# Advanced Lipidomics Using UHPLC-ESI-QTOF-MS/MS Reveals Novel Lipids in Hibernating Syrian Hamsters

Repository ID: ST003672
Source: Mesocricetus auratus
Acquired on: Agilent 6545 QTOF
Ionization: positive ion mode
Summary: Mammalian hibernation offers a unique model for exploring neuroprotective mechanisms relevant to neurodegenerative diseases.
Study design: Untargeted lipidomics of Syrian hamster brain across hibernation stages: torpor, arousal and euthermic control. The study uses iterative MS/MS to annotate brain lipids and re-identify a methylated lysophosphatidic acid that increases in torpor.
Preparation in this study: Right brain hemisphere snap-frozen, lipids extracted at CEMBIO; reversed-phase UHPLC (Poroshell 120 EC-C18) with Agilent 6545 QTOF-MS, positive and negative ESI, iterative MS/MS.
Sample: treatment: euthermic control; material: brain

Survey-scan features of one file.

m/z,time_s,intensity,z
765.449,213,5.9e2,-
341.292,213,5.5e2,-
350.326,214,1.5e3,-
415.274,214,5.8e2,-
572.369,215,8.8e2,-
347.315,215,6.1e2,-
440.359,215,5.3e2,-
558.355,216,1.5e3,-
364.342,216,1.2e3,1
312.362,216,1.1e3,-
437.304,216,9.6e2,-
659.512,216,6.3e2,-
405.368,217,1.2e3,-
172.115,218,1.2e3,-
392.351,218,5.8e2,-
530.322,219,1.9e3,1
552.304,219,1.0e3,-
303.289,220,5.9e2,-
211.144,221,6.5e2,-
379.282,222,3.6e3,1
395.255,222,6.1e2,-
389.397,223,1.2e3,-
266.173,223,5.7e2,-
394.352,224,3.7e3,1
193.159,224,2.6e3,-
226.180,224,2.5e3,-
211.169,224,2.4e3,-
175.149,224,2.3e3,-
424.283,224,2.2e3,-
227.211,224,1.5e3,-
250.178,224,1.4e3,-
270.243,224,1.3e3,-
242.212,224,1.1e3,-
208.169,224,7.4e2,-
244.191,224,7.4e2,-
221.175,224,6.7e2,-
371.101,225,4.5e3,1
223.064,225,3.3e3,-
445.120,225,1.5e3,-
611.167,225,1.3e3,-
